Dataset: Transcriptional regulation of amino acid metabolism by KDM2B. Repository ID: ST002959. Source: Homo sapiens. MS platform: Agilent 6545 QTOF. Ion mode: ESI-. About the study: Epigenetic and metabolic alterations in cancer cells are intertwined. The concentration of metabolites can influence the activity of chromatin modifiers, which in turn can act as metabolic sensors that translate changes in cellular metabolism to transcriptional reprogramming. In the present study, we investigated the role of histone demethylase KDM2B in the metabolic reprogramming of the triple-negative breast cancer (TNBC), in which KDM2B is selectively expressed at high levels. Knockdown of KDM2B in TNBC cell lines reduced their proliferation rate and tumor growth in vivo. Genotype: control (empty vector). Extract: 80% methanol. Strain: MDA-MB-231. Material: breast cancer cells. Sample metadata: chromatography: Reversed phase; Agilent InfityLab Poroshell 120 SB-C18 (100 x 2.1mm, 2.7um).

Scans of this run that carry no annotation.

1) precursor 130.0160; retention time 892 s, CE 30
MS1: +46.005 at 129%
52.381, 77 | 87.044, 99 | 94.389, 78 | 122.259, 100

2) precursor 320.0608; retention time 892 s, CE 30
130.015, 25 | 131.012, 35 | 174.022, 93 | 175.019, 100 | 188.040, 63 | 189.036, 60 | 214.994, 25 | 232.982, 19 | 236.997, 19 | 254.986, 19 | 258.045, 17 | 278.984, 22 | 281.006, 20 | 287.040, 25 | 288.034, 47 | 301.052, 36 | 302.050, 88 | 303.049, 29

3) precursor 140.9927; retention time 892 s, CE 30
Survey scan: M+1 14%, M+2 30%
50.543, 71 | 51.575, 84 | 56.269, 77 | 68.404, 91 | 99.496, 100 | 101.996, 86 | 127.332, 79

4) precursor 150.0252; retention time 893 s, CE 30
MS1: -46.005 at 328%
73.091, 6 | 89.994, 8 | 90.861, 7 | 100.071, 6 | 104.019, 47 | 105.016, 89 | 127.856, 7 | 130.017, 50 | 131.012, 100

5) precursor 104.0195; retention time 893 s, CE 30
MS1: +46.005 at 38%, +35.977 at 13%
65.754, 21 | 66.263, 25 | 70.551, 100 | 73.746, 24 | 95.286, 23

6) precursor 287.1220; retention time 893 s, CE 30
59.012, 4 | 76.067, 1 | 88.011, 1 | 129.020, 1 | 136.055, 1 | 143.035, 2 | 145.088, 1 | 178.990, 1 | 182.986, 3 | 202.993, 3 | 206.987, 1 | 220.983, 1 | 226.992, 2 | 244.069, 1 | 246.999, 2 | 266.987, 8 | 269.211, 1 | 287.123, 100

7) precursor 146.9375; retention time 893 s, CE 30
59.356, 86 | 64.299, 83 | 102.947, 100

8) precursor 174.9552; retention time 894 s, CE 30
111.005, 2 | 118.965, 8 | 129.020, 1 | 130.017, 3 | 146.959, 100 | 147.965, 2 | 154.991, 6 | 158.923, 1 | 160.976, 7 | 174.955, 12

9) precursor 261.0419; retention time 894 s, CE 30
129.020, 27 | 130.017, 100 | 131.012, 61 | 216.039, 2 | 217.036, 16 | 218.031, 25 | 219.027, 3 | 242.035, 2 | 243.031, 9 | 244.029, 9 | 261.043, 9

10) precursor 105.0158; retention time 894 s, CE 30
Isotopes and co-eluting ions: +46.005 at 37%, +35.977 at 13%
61.095, 83 | 72.948, 95 | 73.857, 100 | 87.277, 84

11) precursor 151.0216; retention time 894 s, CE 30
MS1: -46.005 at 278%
73.880, 5 | 104.020, 12 | 105.016, 100 | 130.015, 18 | 131.012, 60

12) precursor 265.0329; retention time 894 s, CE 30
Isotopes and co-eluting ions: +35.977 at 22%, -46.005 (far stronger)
68.994, 17 | 103.000, 45 | 112.984, 24 | 130.015, 27 | 131.012, 100 | 132.019, 26 | 133.016, 75 | 174.022, 21 | 175.019, 40 | 216.987, 21 | 218.034, 49 | 219.027, 81 | 220.033, 15 | 221.033, 27 | 233.043, 14 | 244.983, 38 | 246.027, 25 | 247.026, 40

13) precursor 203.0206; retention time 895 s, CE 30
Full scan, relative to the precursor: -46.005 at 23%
129.020, 8 | 130.017, 20 | 148.026, 1 | 156.018, 1 | 157.015, 36 | 158.011, 100 | 160.027, 1 | 174.024, 2 | 182.988, 1

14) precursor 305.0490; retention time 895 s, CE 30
129.020, 5 | 130.017, 18 | 131.012, 11 | 145.028, 6 | 173.027, 40 | 174.024, 100 | 175.019, 45 | 216.987, 5 | 243.031, 7 | 244.026, 10 | 244.982, 9 | 261.044, 13 | 262.039, 16 | 264.992, 9 | 284.998, 5 | 286.041, 9 | 287.039, 49 | 288.034, 39

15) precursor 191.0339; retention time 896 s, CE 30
57.997, 2 | 58.993, 19 | 87.007, 1 | 87.924, 6 | 102.947, 100 | 103.919, 4 | 105.016, 5 | 111.007, 4 | 129.020, 5 | 130.015, 9 | 131.012, 3 | 142.993, 2 | 145.010, 1 | 146.937, 31 | 170.985, 6 | 174.024, 2

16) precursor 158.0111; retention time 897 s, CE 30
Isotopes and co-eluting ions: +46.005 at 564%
55.965, 1 | 63.970, 2 | 86.992, 3 | 92.994, 4 | 102.987, 7 | 105.016, 2 | 112.005, 2 | 113.060, 2 | 114.988, 11 | 129.020, 8 | 130.015, 100 | 131.012, 96 | 144.997, 2 | 149.024, 3 | 158.011, 24

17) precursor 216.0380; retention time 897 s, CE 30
59.012, 1 | 85.012, 3 | 86.008, 14 | 87.005, 5 | 118.906, 1 | 133.009, 2 | 143.035, 2 | 153.016, 2 | 171.031, 11 | 194.989, 2 | 197.003, 3 | 198.027, 3 | 199.021, 5 | 216.039, 100

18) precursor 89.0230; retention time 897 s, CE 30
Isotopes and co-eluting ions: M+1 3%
53.590, 6 | 56.258, 7 | 70.698, 7 | 89.023, 100

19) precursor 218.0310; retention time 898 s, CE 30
86.008, 2 | 87.005, 6 | 129.020, 1 | 130.015, 1 | 131.012, 1 | 144.031, 2 | 145.028, 2 | 171.030, 1 | 172.027, 7 | 173.025, 8 | 200.020, 2 | 201.016, 1 | 218.031, 100

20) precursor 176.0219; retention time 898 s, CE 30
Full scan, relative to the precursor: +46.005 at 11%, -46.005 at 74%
70.068, 23 | 92.995, 26 | 113.001, 26 | 118.965, 16 | 129.082, 4 | 130.017, 17 | 131.014, 17 | 146.011, 5 | 146.961, 100 | 147.963, 9 | 154.992, 6 | 160.976, 10 | 176.021, 14

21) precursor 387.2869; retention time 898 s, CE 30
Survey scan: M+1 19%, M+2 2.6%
75.007, 8 | 97.991, 5 | 102.054, 100 | 138.884, 5 | 159.149, 5 | 222.997, 9 | 243.006, 7 | 263.011, 15 | 282.982, 10 | 283.276, 14 | 298.992, 8 | 306.980, 13 | 326.987, 12 | 346.996, 12 | 366.979, 31

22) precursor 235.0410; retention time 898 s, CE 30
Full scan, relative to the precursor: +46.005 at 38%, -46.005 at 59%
89.003, 15 | 102.004, 22 | 103.000, 100 | 104.020, 7 | 105.016, 11 | 131.012, 11 | 145.028, 7 | 151.000, 9 | 159.008, 13 | 173.027, 7 | 174.024, 14 | 188.040, 19 | 189.036, 44 | 194.986, 9 | 214.994, 24 | 217.033, 49 | 218.032, 60 | 235.043, 15

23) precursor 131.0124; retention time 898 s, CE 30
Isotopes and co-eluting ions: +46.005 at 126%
50.463, 28 | 51.001, 28 | 55.824, 28 | 70.450, 100 | 74.803, 28 | 92.389, 28 | 97.723, 50 | 98.290, 30 | 99.710, 27 | 99.855, 28 | 131.012, 42

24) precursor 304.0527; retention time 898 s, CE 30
129.020, 8 | 130.017, 32 | 131.012, 12 | 144.033, 13 | 172.030, 15 | 173.027, 100 | 174.024, 98 | 175.020, 29 | 216.990, 11 | 220.983, 8 | 243.031, 13 | 244.983, 13 | 260.046, 9 | 261.041, 25 | 264.992, 10 | 284.998, 13 | 286.042, 58 | 287.039, 80

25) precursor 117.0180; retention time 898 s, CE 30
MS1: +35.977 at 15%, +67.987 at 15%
65.776, 30 | 71.841, 29 | 73.028, 100 | 77.382, 31 | 89.449, 31

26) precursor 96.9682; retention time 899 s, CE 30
78.957, 100 | 79.101, 2 | 79.956, 6

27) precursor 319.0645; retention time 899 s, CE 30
130.015, 22 | 173.027, 41 | 174.022, 100 | 175.019, 43 | 188.040, 50 | 189.034, 28 | 214.991, 26 | 238.996, 22 | 257.046, 15 | 275.057, 19 | 278.984, 44 | 287.040, 32 | 288.034, 25 | 290.987, 20 | 298.992, 23 | 300.059, 19 | 301.051, 73 | 302.050, 62

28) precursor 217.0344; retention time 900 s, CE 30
86.008, 7 | 87.005, 6 | 131.012, 1 | 143.035, 1 | 144.032, 3 | 153.016, 1 | 171.030, 4 | 172.027, 10 | 199.022, 2 | 200.020, 4 | 217.033, 100

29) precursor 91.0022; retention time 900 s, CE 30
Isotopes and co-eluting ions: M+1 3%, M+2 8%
66.945, 43 | 71.450, 100 | 72.627, 48

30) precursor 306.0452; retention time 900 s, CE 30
130.016, 12 | 131.012, 24 | 145.028, 4 | 173.026, 11 | 174.024, 96 | 175.019, 100 | 218.031, 6 | 243.031, 5 | 244.029, 13 | 245.023, 7 | 261.044, 5 | 262.039, 17 | 263.034, 10 | 266.987, 14 | 287.039, 24 | 288.034, 69 | 289.033, 25 | 306.048, 4

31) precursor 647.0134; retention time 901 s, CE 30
423.004, 51 | 443.017, 100 | 458.989, 39 | 463.026, 38 | 482.995, 32 | 495.014, 22 | 502.986, 42 | 522.994, 34 | 526.987, 20 | 547.001, 35 | 587.029, 27 | 607.019, 23 | 627.004, 36 | 647.008, 37

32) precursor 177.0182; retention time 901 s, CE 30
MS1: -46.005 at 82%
92.995, 100 | 113.001, 69 | 115.019, 14 | 130.017, 21 | 131.014, 66 | 132.012, 86 | 145.028, 20 | 147.963, 11 | 177.017, 50

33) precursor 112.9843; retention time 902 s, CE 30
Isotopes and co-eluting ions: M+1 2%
53.982, 2 | 68.994, 100 | 71.738, 4 | 76.243, 3 | 99.346, 3 | 112.984, 5

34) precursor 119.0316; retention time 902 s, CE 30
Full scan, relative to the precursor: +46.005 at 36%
54.392, 100 | 58.621, 90 | 76.553, 85 | 78.892, 91

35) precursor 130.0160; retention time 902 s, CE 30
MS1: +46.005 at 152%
53.188, 100 | 61.121, 92 | 65.170, 92 | 66.548, 91

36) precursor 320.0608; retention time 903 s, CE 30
130.017, 17 | 131.012, 31 | 145.028, 13 | 173.029, 16 | 174.024, 100 | 175.019, 93 | 188.039, 59 | 189.036, 54 | 216.990, 12 | 254.986, 17 | 260.996, 17 | 276.055, 20 | 287.040, 12 | 288.033, 44 | 298.992, 12 | 301.052, 31 | 302.051, 72 | 303.049, 28

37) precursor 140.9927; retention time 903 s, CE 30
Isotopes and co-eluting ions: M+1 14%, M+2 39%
70.564, 100

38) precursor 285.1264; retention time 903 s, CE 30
59.013, 20 | 78.957, 36 | 93.033, 6 | 173.001, 10 | 181.008, 3 | 182.190, 1 | 204.991, 2 | 216.990, 4 | 244.983, 8 | 264.988, 11 | 285.126, 100

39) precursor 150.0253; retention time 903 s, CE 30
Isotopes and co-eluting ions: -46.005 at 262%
55.981, 6 | 59.087, 7 | 76.071, 8 | 104.020, 58 | 105.016, 100 | 130.017, 64 | 131.012, 73

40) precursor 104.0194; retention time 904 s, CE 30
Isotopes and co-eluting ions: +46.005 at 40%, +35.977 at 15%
50.145, 44 | 56.366, 57 | 71.678, 100 | 82.607, 50 | 99.930, 58

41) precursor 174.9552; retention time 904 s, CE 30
88.038, 1 | 102.936, 1 | 111.005, 3 | 118.965, 9 | 130.015, 3 | 132.980, 1 | 146.961, 100 | 154.991, 6 | 160.975, 9 | 174.955, 16

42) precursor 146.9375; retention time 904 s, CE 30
51.699, 59 | 59.129, 63 | 62.133, 59 | 81.938, 78 | 90.490, 63 | 102.947, 100 | 103.699, 61

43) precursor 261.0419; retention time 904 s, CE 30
129.020, 24 | 130.017, 100 | 131.012, 62 | 216.039, 2 | 217.036, 17 | 218.031, 25 | 219.027, 3 | 242.035, 1 | 243.031, 8 | 244.029, 9 | 261.044, 9

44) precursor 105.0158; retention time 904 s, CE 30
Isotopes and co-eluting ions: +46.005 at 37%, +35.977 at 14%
71.466, 64 | 71.899, 57 | 72.136, 100 | 81.206, 66 | 82.888, 60

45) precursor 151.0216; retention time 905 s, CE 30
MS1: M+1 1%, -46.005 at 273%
99.026, 6 | 104.020, 17 | 105.016, 100 | 112.888, 6 | 130.017, 19 | 131.012, 68 | 132.044, 5

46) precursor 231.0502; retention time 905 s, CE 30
70.980, 3 | 85.012, 2 | 86.008, 6 | 87.005, 6 | 100.025, 4 | 101.021, 3 | 115.919, 3 | 138.053, 1 | 143.951, 1 | 144.923, 1 | 190.992, 3 | 199.022, 1 | 200.019, 1 | 210.999, 4 | 213.040, 1 | 214.035, 3 | 231.052, 100

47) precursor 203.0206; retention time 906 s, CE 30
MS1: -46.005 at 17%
129.020, 8 | 130.017, 18 | 148.026, 1 | 156.018, 1 | 157.015, 34 | 158.011, 100 | 160.027, 2 | 173.027, 1 | 174.024, 2 | 182.986, 2

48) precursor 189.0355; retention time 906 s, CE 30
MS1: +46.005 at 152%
57.997, 49 | 58.993, 100 | 75.049, 10 | 86.076, 10 | 99.924, 12 | 100.952, 51 | 101.950, 26 | 103.024, 10 | 104.020, 15 | 120.990, 11 | 143.010, 12 | 144.942, 16 | 145.941, 16 | 149.001, 15 | 166.085, 12 | 169.007, 17

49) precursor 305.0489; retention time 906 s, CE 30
130.017, 17 | 131.012, 14 | 145.028, 5 | 173.027, 32 | 174.022, 100 | 175.019, 42 | 218.031, 4 | 220.983, 4 | 243.031, 9 | 244.026, 10 | 244.983, 8 | 261.044, 13 | 262.038, 13 | 264.992, 7 | 284.998, 4 | 286.042, 12 | 287.039, 48 | 288.034, 34

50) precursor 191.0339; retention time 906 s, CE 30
58.993, 20 | 72.951, 1 | 87.007, 2 | 87.924, 6 | 102.947, 100 | 103.919, 6 | 105.016, 4 | 111.007, 4 | 127.017, 2 | 129.020, 3 | 130.017, 13 | 131.012, 4 | 133.011, 2 | 142.991, 4 | 145.010, 2 | 146.937, 31 | 170.988, 7 | 174.022, 3

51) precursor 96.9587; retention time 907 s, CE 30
51.545, 2 | 63.819, 2 | 75.198, 2 | 77.821, 2 | 78.957, 89 | 79.956, 4 | 87.352, 2 | 96.958, 100

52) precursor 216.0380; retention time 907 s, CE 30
59.013, 31 | 69.029, 1 | 85.012, 3 | 86.008, 13 | 87.005, 5 | 133.009, 2 | 143.035, 4 | 171.030, 10 | 194.986, 1 | 197.003, 2 | 198.027, 2 | 199.022, 6 | 216.039, 100

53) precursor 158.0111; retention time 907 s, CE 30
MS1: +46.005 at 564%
55.056, 2 | 87.005, 4 | 92.994, 2 | 96.909, 2 | 97.064, 2 | 102.987, 6 | 105.016, 3 | 113.002, 2 | 114.987, 8 | 129.020, 9 | 130.017, 98 | 131.012, 100 | 144.999, 2 | 148.026, 3 | 158.011, 27

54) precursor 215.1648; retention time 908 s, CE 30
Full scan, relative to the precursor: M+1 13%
50.991, 2 | 59.013, 100 | 85.013, 3 | 86.008, 6 | 106.135, 2 | 129.020, 2 | 136.853, 2 | 166.992, 2 | 171.102, 3 | 194.986, 7 | 198.027, 3 | 210.898, 2 | 215.165, 26

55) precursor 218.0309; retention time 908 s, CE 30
86.009, 2 | 87.005, 6 | 130.017, 1 | 131.012, 1 | 135.006, 1 | 144.031, 2 | 145.029, 2 | 172.027, 7 | 173.024, 7 | 199.022, 1 | 200.020, 3 | 201.016, 1 | 218.031, 100

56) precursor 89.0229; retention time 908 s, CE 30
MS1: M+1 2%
67.435, 9 | 69.943, 28 | 81.275, 8 | 89.023, 100

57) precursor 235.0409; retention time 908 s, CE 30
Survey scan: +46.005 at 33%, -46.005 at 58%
89.004, 20 | 102.003, 17 | 103.000, 100 | 104.020, 8 | 105.016, 8 | 131.012, 9 | 145.028, 8 | 151.000, 7 | 159.009, 19 | 170.986, 6 | 174.025, 16 | 188.039, 23 | 189.036, 39 | 190.019, 6 | 214.995, 18 | 217.036, 38 | 218.032, 54 | 235.041, 17

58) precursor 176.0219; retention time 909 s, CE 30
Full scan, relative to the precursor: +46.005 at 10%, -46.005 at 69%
92.995, 24 | 113.001, 17 | 118.965, 14 | 130.017, 14 | 131.014, 16 | 146.011, 5 | 146.959, 100 | 147.963, 7 | 148.862, 4 | 154.992, 6 | 160.976, 12 | 176.021, 16

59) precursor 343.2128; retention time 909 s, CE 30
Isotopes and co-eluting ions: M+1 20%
72.951, 3 | 81.033, 4 | 83.049, 100 | 84.052, 3 | 101.059, 5 | 127.038, 13 | 145.050, 41 | 199.007, 22 | 215.164, 68 | 216.168, 5 | 281.212, 8 | 282.978, 3 | 283.190, 4 | 302.989, 7 | 312.041, 3 | 322.992, 11 | 325.205, 10 | 343.215, 67

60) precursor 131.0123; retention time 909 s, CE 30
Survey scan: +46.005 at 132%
63.293, 39 | 65.753, 35 | 70.447, 100 | 78.965, 36 | 85.330, 37 | 94.367, 39 | 124.804, 35 | 131.012, 65

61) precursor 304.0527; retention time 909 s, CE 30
70.966, 8 | 130.016, 19 | 131.012, 11 | 144.031, 10 | 145.028, 10 | 172.030, 13 | 173.027, 93 | 174.024, 100 | 175.020, 21 | 216.987, 12 | 243.031, 14 | 244.983, 10 | 258.045, 9 | 261.042, 20 | 262.039, 9 | 264.992, 11 | 286.041, 42 | 287.039, 76

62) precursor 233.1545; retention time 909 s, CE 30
87.005, 5 | 89.003, 1 | 101.021, 4 | 102.004, 10 | 103.000, 8 | 130.015, 1 | 166.992, 1 | 187.043, 2 | 188.039, 5 | 192.992, 1 | 204.988, 1 | 212.996, 1 | 214.035, 1 | 216.039, 2 | 233.155, 100

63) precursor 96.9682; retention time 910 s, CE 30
57.060, 2 | 78.957, 100 | 79.956, 6

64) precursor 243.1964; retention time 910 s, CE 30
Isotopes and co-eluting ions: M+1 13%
53.968, 1 | 130.017, 1 | 146.959, 1 | 174.956, 4 | 181.159, 3 | 182.986, 2 | 197.190, 1 | 197.819, 1 | 199.169, 1 | 202.993, 3 | 223.000, 2 | 225.148, 7 | 226.154, 1 | 243.196, 100

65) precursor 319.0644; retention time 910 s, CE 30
130.015, 43 | 131.012, 21 | 173.027, 50 | 174.022, 100 | 175.019, 44 | 187.043, 29 | 188.040, 66 | 189.036, 25 | 214.994, 27 | 257.050, 16 | 276.055, 18 | 278.989, 39 | 287.040, 35 | 288.034, 24 | 298.992, 27 | 300.059, 26 | 301.053, 63 | 302.050, 68

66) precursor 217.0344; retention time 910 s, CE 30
86.009, 6 | 87.005, 6 | 143.035, 2 | 144.031, 4 | 171.031, 5 | 172.027, 13 | 199.024, 2 | 200.019, 4 | 217.033, 100

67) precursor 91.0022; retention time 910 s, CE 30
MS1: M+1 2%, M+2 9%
63.292, 47 | 71.451, 100 | 71.656, 45 | 74.160, 42

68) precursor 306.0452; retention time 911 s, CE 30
130.017, 11 | 131.012, 20 | 145.028, 5 | 173.026, 10 | 174.024, 84 | 175.019, 100 | 217.036, 4 | 218.031, 5 | 244.029, 15 | 245.023, 5 | 261.040, 4 | 262.038, 20 | 263.034, 9 | 264.988, 4 | 266.986, 11 | 287.039, 22 | 288.033, 67 | 289.032, 23

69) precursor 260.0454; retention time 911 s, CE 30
69.879, 2 | 128.023, 5 | 129.020, 64 | 130.017, 100 | 131.012, 29 | 154.992, 2 | 174.997, 1 | 216.038, 10 | 217.036, 29 | 218.031, 10 | 220.983, 1 | 240.988, 1 | 242.035, 7 | 243.031, 14 | 260.046, 8

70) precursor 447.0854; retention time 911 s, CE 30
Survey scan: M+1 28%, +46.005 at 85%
180.083, 1 | 287.072, 1 | 327.065, 3 | 346.990, 1 | 366.992, 1 | 379.093, 2 | 381.109, 13 | 382.115, 2 | 386.986, 1 | 402.101, 1 | 406.979, 4 | 421.105, 100 | 422.105, 11 | 426.984, 3 | 435.125, 11 | 436.125, 2 | 439.112, 5 | 447.082, 75

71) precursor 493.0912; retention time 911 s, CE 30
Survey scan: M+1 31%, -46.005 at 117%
88.972, 5 | 183.166, 6 | 184.080, 6 | 286.092, 6 | 347.986, 6 | 372.127, 6 | 381.111, 7 | 392.983, 15 | 412.986, 13 | 421.103, 43 | 425.108, 7 | 432.989, 17 | 435.116, 7 | 447.082, 100 | 448.088, 25 | 452.986, 17 | 465.084, 24 | 472.994, 11

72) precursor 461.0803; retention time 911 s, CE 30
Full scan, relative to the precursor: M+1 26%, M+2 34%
180.033, 6 | 277.076, 5 | 372.986, 6 | 381.112, 63 | 382.115, 13 | 400.987, 12 | 420.989, 5 | 425.107, 100 | 426.107, 17 | 440.985, 20

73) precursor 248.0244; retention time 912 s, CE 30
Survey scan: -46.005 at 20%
103.000, 18 | 112.985, 7 | 117.016, 8 | 131.012, 17 | 173.027, 25 | 174.024, 91 | 175.019, 61 | 184.002, 10 | 201.021, 24 | 202.020, 100 | 203.014, 78 | 217.036, 20 | 218.031, 57 | 219.026, 42 | 220.030, 13 | 221.027, 15 | 226.992, 8 | 228.990, 12

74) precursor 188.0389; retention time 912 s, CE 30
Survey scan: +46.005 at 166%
57.997, 64 | 58.993, 66 | 96.045, 38 | 99.924, 50 | 100.952, 100 | 115.919, 49 | 125.096, 51 | 144.942, 62 | 166.992, 53 | 169.007, 34
